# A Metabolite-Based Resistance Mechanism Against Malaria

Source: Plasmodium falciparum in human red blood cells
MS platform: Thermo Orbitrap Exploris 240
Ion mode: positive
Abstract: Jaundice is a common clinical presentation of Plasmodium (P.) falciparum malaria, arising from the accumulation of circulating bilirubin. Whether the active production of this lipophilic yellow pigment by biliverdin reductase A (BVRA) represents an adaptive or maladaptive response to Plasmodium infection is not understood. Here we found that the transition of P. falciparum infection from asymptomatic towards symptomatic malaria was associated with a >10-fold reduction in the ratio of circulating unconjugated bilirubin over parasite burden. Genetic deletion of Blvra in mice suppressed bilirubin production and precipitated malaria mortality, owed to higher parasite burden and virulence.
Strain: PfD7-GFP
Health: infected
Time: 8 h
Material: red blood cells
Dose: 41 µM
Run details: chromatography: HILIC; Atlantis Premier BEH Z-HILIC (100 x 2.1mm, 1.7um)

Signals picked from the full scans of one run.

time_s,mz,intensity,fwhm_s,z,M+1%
1005,847.5493,2.6e5,9,-,-
1005,845.4950,2.5e5,7,-,-
1005,839.1082,2.5e5,7,-,-
1005,894.8779,2.5e5,7,-,-
1005,837.8312,2.2e5,7,-,-
1005,851.2728,1.7e5,8,-,-
1005,801.0492,1.6e5,9,-,-
1005,850.7197,1.2e5,5,-,-
1006,844.9957,6.2e5,9,-,-
1006,844.2183,5.3e5,13,2,86
1006,892.4097,4.5e5,19,-,-
1006,896.4091,3.3e5,11,-,-
1006,757.6506,3.2e5,11,-,-
1006,813.1620,2.9e5,16,-,-
1006,794.2074,2.8e5,18,-,-
1006,896.1725,2.7e5,7,1,79
1006,850.1106,2.6e5,18,-,-
1006,845.2739,2.5e5,18,-,-
1006,838.4971,2.3e5,31,-,-
1006,805.8426,2.3e5,11,-,-
1006,859.5586,2.2e5,8,-,-
1006,894.5845,2.0e5,19,-,-
1007,893.3502,5.7e5,17,-,-
1007,758.5998,4.9e5,15,-,-
1007,800.3133,4.7e5,12,-,-
1007,797.9469,4.2e5,19,-,-
1007,800.6821,3.7e5,17,-,-
1007,759.2007,3.5e5,5,-,-
1007,723.2861,3.4e5,16,-,-
1007,797.8418,3.0e5,9,-,-
1007,848.2175,2.4e5,10,-,-
1007,802.2052,1.8e5,18,-,-
1008,758.6497,5.7e5,6,1,70
1008,760.4979,3.9e5,10,-,-
1008,277.1577,2.8e5,10,-,-
1008,894.2901,2.6e5,50,-,-
1008,794.0498,2.5e5,11,-,-
1008,846.2742,2.3e5,12,-,-
1008,848.9399,2.0e5,7,-,-
1008,756.4486,1.7e5,11,-,-
1008,848.8839,1.5e5,6,-,-
1008,845.6601,1.4e5,9,-,-
1009,840.9444,6.0e5,5,-,-
1009,845.1632,3.5e5,19,-,-
1009,795.8920,2.9e5,7,-,-
1009,799.8910,2.8e5,23,-,-
1009,887.9960,2.7e5,19,-,-
1009,888.0557,2.7e5,22,-,-
1009,888.4094,2.5e5,16,-,-
1009,801.7870,2.4e5,11,-,-
1009,801.2070,1.9e5,6,-,-
1009,838.5520,1.7e5,7,-,-
1009,888.4667,1.6e5,12,-,-
1010,798.5253,5.4e5,16,-,-
1010,891.7623,5.0e5,14,-,-
1010,844.1631,3.7e5,7,-,-
1010,839.2753,3.5e5,6,-,-
1010,805.5814,2.9e5,7,-,-
1010,837.1079,2.1e5,14,-,-
1010,886.9350,1.2e5,7,-,-
1011,843.4983,4.6e5,12,-,-
1011,858.2818,3.4e5,13,-,-
1011,845.7747,3.0e5,6,-,-
1011,839.4986,3.0e5,26,-,-
1011,793.9977,2.8e5,7,-,-
1011,759.0990,2.8e5,9,-,-
1011,803.3650,1.5e5,14,-,-
1011,802.6271,1.4e5,15,-,-
1012,838.1635,4.4e5,14,-,-
1012,850.4476,3.4e5,27,-,-
1012,779.5172,3.0e5,35,-,-
1012,887.9374,2.9e5,25,-,-
1012,838.6096,2.7e5,18,-,-
1012,795.3139,2.6e5,9,-,-
1012,843.2188,2.3e5,7,-,-
1012,848.1608,2.2e5,10,-,-
1012,802.5213,2.0e5,9,-,-
1012,849.2180,1.8e5,9,-,-
1012,225.1263,1.5e5,41,-,-
1013,759.2506,6.1e5,5,-,-
1013,795.0507,2.7e5,7,-,-
1013,891.5282,1.8e5,7,-,-
1014,889.7629,5.0e5,35,-,-
1014,887.4089,2.9e5,15,-,-
1014,813.2685,2.8e5,17,-,-
1014,888.3505,2.3e5,26,-,-
1014,796.5267,2.0e5,11,-,-
1014,889.0554,1.3e5,5,-,-
1014,199.1801,1.2e5,9,-,-
1015,857.5679,2.9e5,7,-,-
1015,893.7592,2.8e5,33,-,-
1015,846.6613,2.7e5,33,-,-
1015,894.4065,2.0e5,20,-,-
1016,756.4994,3.3e5,18,-,-
1016,840.1079,2.7e5,17,-,-
1016,805.7391,2.7e5,22,-,-
1016,850.5578,2.4e5,6,-,-
1016,760.0954,1.9e5,7,-,-
1016,846.5495,1.8e5,10,-,-
1016,88.5503,1.4e5,34,-,-
